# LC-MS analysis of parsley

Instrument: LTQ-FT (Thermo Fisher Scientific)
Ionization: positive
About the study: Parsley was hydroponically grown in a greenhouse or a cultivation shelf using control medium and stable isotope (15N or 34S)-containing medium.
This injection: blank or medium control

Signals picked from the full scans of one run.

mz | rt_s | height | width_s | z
644.5153 | 6097 | 1.4e3 | 65 | -
554.5350 | 6097 | 1.3e3 | 18 | -
638.5946 | 6097 | 1.3e3 | 20 | -
451.0685 | 6097 | 1.3e3 | 82 | -
564.2739 | 6097 | 1.2e3 | 201 | -
698.5978 | 6097 | 1.1e3 | 13 | -
909.7683 | 6097 | 1.0e3 | 30 | -
426.2902 | 6100 | 3.3e3 | 48 | -
381.0497 | 6100 | 2.8e3 | 62 | -
655.5558 | 6100 | 2.6e3 | 168 | 1
670.6115 | 6100 | 1.7e3 | 73 | -
760.5821 | 6100 | 1.6e3 | 41 | -
689.5805 | 6100 | 1.5e3 | 46 | -
466.3845 | 6100 | 1.4e3 | 25 | -
536.8898 | 6100 | 1.2e3 | 25 | -
714.5813 | 6100 | 1.2e3 | 23 | -
520.9639 | 6100 | 1.1e3 | 108 | -
639.5371 | 6100 | 1.0e3 | 65 | -
668.5793 | 6100 | 1.0e3 | 37 | -
984.3637 | 6102 | 2.8e3 | 71 | 2
394.6596 | 6102 | 1.5e3 | 35 | -
816.5906 | 6102 | 1.5e3 | 55 | -
494.2989 | 6102 | 1.1e3 | 20 | -
368.3175 | 6105 | 3.1e3 | 13 | -
736.6906 | 6105 | 2.9e3 | 32 | -
1105.0051 | 6105 | 2.8e3 | 10 | -
355.3043 | 6105 | 2.3e3 | 55 | -
707.5906 | 6105 | 2.2e3 | 160 | -
953.8407 | 6105 | 2.1e3 | 62 | -
701.5797 | 6105 | 1.9e3 | 126 | -
1339.0956 | 6105 | 1.5e3 | 48 | -
1015.8490 | 6105 | 1.2e3 | 66 | -
310.3117 | 6105 | 1.1e3 | 48 | -
844.0804 | 6105 | 1.1e3 | 41 | -
487.3623 | 6107 | 3.3e3 | 12 | -
681.6075 | 6107 | 2.9e3 | 97 | 1
767.3091 | 6107 | 2.6e3 | 10 | -
612.5787 | 6107 | 2.5e3 | 17 | -
596.5836 | 6107 | 2.3e3 | 61 | -
751.7671 | 6107 | 2.3e3 | 134 | -
938.8157 | 6107 | 1.9e3 | 115 | -
1287.1369 | 6107 | 1.7e3 | 25 | -
503.3374 | 6107 | 1.6e3 | 15 | -
653.5920 | 6107 | 1.5e3 | 43 | -
929.5522 | 6107 | 1.1e3 | 18 | -
376.2349 | 6107 | 1.0e3 | 38 | -
1250.0588 | 6110 | 2.6e3 | 90 | 1
656.5858 | 6110 | 2.5e3 | 28 | -
564.7166 | 6110 | 1.8e3 | 178 | -
1268.1812 | 6110 | 1.7e3 | 100 | -
675.5985 | 6110 | 1.5e3 | 64 | -
1038.8635 | 6110 | 1.4e3 | 78 | -
1014.8719 | 6110 | 1.4e3 | 80 | -
568.5519 | 6110 | 1.4e3 | 68 | -
448.5383 | 6110 | 1.3e3 | 185 | -
450.2220 | 6110 | 1.3e3 | 74 | -
268.2724 | 6110 | 1.2e3 | 46 | -
430.3368 | 6110 | 1.1e3 | 23 | -
517.4670 | 6110 | 1.1e3 | 18 | -
667.5222 | 6110 | 1.1e3 | 28 | -
478.3036 | 6110 | 1.1e3 | 28 | -
755.6636 | 6110 | 1.0e3 | 46 | -
688.5768 | 6112 | 3.3e3 | 111 | -
683.0783 | 6112 | 3.2e3 | 41 | 2
1348.9032 | 6112 | 2.1e3 | 43 | -
644.5510 | 6112 | 1.7e3 | 120 | -
667.6301 | 6115 | 2.8e3 | 88 | -
746.5691 | 6115 | 2.1e3 | 61 | -
941.8743 | 6115 | 2.0e3 | 48 | -
373.3442 | 6115 | 1.6e3 | 62 | -
1287.0777 | 6115 | 1.5e3 | 115 | 1
480.2820 | 6115 | 1.3e3 | 54 | -
1270.1748 | 6115 | 1.2e3 | 93 | -
1290.2035 | 6117 | 2.2e3 | 46 | -
381.0686 | 6117 | 2.2e3 | 18 | -
512.2761 | 6117 | 2.2e3 | 15 | -
442.0365 | 6117 | 1.9e3 | 18 | -
409.2942 | 6117 | 1.9e3 | 18 | -
955.8585 | 6117 | 1.6e3 | 12 | -
373.3261 | 6117 | 1.4e3 | 85 | -
485.4062 | 6117 | 1.2e3 | 86 | -
516.7244 | 6117 | 1.1e3 | 72 | -
528.3048 | 6117 | 1.0e3 | 15 | -
983.8566 | 6120 | 1.7e3 | 43 | -
892.6648 | 6120 | 1.6e3 | 15 | -
716.5554 | 6120 | 1.2e3 | 23 | -
937.7821 | 6120 | 1.1e3 | 46 | -
488.2735 | 6120 | 1.1e3 | 23 | -
565.3740 | 6120 | 1.0e3 | 47 | -
740.5082 | 6122 | 1.2e3 | 25 | -
707.5969 | 6122 | 1.0e3 | 20 | -
409.2827 | 6125 | 3.2e3 | 30 | -
442.0214 | 6125 | 3.1e3 | 16 | -
381.0561 | 6125 | 3.0e3 | 20 | -
399.3099 | 6125 | 3.0e3 | 15 | -
736.6876 | 6125 | 2.9e3 | 21 | -
789.3050 | 6125 | 2.8e3 | 21 | -
710.4934 | 6125 | 2.0e3 | 18 | -
684.0805 | 6125 | 1.9e3 | 78 | 2
985.3644 | 6125 | 1.8e3 | 23 | -
850.0174 | 6125 | 1.8e3 | 13 | -
378.3592 | 6125 | 1.7e3 | 48 | -
651.6339 | 6125 | 1.5e3 | 18 | -
448.2589 | 6125 | 1.2e3 | 54 | -
389.2703 | 6125 | 1.1e3 | 26 | -
133.3253 | 6125 | 1.0e3 | 48 | -
356.4684 | 6125 | 1.0e3 | 28 | -
685.6392 | 6127 | 3.1e3 | 86 | -
408.3702 | 6127 | 3.0e3 | 28 | -
736.7013 | 6127 | 3.0e3 | 20 | -
1254.1705 | 6127 | 2.8e3 | 69 | -
655.5591 | 6127 | 1.9e3 | 56 | 1
696.4792 | 6127 | 1.8e3 | 20 | -
1250.1090 | 6127 | 1.7e3 | 80 | -
364.3437 | 6127 | 1.6e3 | 80 | -
682.4633 | 6127 | 1.6e3 | 28 | -
1268.1561 | 6127 | 1.5e3 | 36 | -
647.4260 | 6127 | 1.4e3 | 28 | -
1025.8550 | 6127 | 1.3e3 | 23 | -
538.3255 | 6127 | 1.2e3 | 134 | -
461.3328 | 6127 | 9.9e2 | 10 | -
394.3334 | 6130 | 2.9e3 | 16 | 3
653.5303 | 6130 | 2.5e3 | 38 | 1
489.3349 | 6130 | 2.3e3 | 10 | -
381.0625 | 6130 | 2.0e3 | 10 | -
463.3808 | 6130 | 1.6e3 | 23 | -
484.2788 | 6130 | 1.4e3 | 91 | -
408.2608 | 6130 | 1.3e3 | 23 | -
777.2374 | 6130 | 1.2e3 | 15 | -
356.4759 | 6130 | 1.1e3 | 13 | -
480.4665 | 6132 | 2.9e3 | 10 | -
442.0283 | 6132 | 2.5e3 | 28 | -
409.2869 | 6132 | 2.1e3 | 13 | -
656.5886 | 6132 | 1.7e3 | 44 | -
710.4965 | 6132 | 1.6e3 | 18 | -
691.5676 | 6132 | 1.3e3 | 23 | -
938.8324 | 6135 | 1.6e3 | 66 | -
650.6344 | 6135 | 1.1e3 | 20 | -
410.7986 | 6135 | 1.1e3 | 31 | -
647.5953 | 6135 | 1.0e3 | 28 | -
656.5753 | 6138 | 2.6e3 | 66 | -
663.0687 | 6138 | 1.8e3 | 28 | -
642.5806 | 6138 | 1.6e3 | 26 | -
526.1931 | 6140 | 3.2e3 | 18 | -
581.5670 | 6140 | 3.0e3 | 13 | -
698.6162 | 6140 | 2.8e3 | 58 | -
526.1814 | 6140 | 2.8e3 | 13 | -
480.4385 | 6140 | 2.5e3 | 18 | -
683.0804 | 6140 | 2.0e3 | 28 | 2
468.2830 | 6140 | 1.7e3 | 39 | -
984.8537 | 6140 | 1.6e3 | 15 | -
1250.0978 | 6140 | 1.4e3 | 18 | -
1340.1154 | 6140 | 1.1e3 | 38 | -
355.2832 | 6140 | 1.1e3 | 18 | -
406.3269 | 6140 | 9.9e2 | 18 | -
643.5469 | 6143 | 3.0e3 | 196 | -
461.3866 | 6143 | 2.5e3 | 77 | -
779.5610 | 6143 | 2.3e3 | 56 | -
1290.1894 | 6143 | 1.8e3 | 23 | -
713.5816 | 6143 | 1.7e3 | 31 | -
966.9053 | 6143 | 1.6e3 | 81 | -
378.3601 | 6143 | 1.5e3 | 15 | -
1279.1978 | 6143 | 1.5e3 | 73 | -
1004.5313 | 6143 | 1.5e3 | 20 | -
471.3717 | 6143 | 1.4e3 | 44 | -
522.3307 | 6143 | 1.3e3 | 44 | -
556.3364 | 6143 | 1.2e3 | 52 | -
675.6023 | 6143 | 1.2e3 | 33 | -
702.5531 | 6143 | 1.1e3 | 36 | -
506.2992 | 6143 | 1.0e3 | 23 | -
480.4441 | 6145 | 3.2e3 | 13 | -
502.2835 | 6145 | 2.8e3 | 23 | -
381.0447 | 6145 | 2.7e3 | 15 | -
442.0096 | 6145 | 2.5e3 | 13 | -
409.2734 | 6145 | 2.4e3 | 33 | 1
436.3081 | 6145 | 2.4e3 | 54 | -
662.5653 | 6145 | 2.3e3 | 74 | -
937.8303 | 6145 | 2.3e3 | 91 | -
570.2959 | 6145 | 2.2e3 | 33 | -
429.3432 | 6145 | 2.0e3 | 33 | -
920.8253 | 6145 | 1.9e3 | 20 | -
668.5910 | 6145 | 1.8e3 | 95 | -
849.6414 | 6145 | 1.6e3 | 65 | -
691.0659 | 6145 | 1.4e3 | 28 | -
494.2995 | 6145 | 1.4e3 | 66 | -
466.4128 | 6145 | 1.2e3 | 31 | -
642.5310 | 6145 | 9.8e2 | 33 | -
618.4251 | 6148 | 2.7e3 | 34 | -
618.5690 | 6148 | 1.5e3 | 15 | -
650.0213 | 6150 | 2.7e3 | 10 | -
730.5730 | 6150 | 2.6e3 | 28 | -
767.5430 | 6150 | 1.1e3 | 41 | -
1251.1189 | 6153 | 1.8e3 | 21 | -
326.3068 | 6153 | 1.6e3 | 18 | -
716.5510 | 6153 | 1.5e3 | 18 | -
929.5544 | 6153 | 1.5e3 | 55 | -
445.1225 | 6153 | 1.1e3 | 18 | -
681.6092 | 6155 | 2.3e3 | 26 | -
892.6675 | 6155 | 1.4e3 | 49 | -
412.2564 | 6155 | 9.9e2 | 158 | -
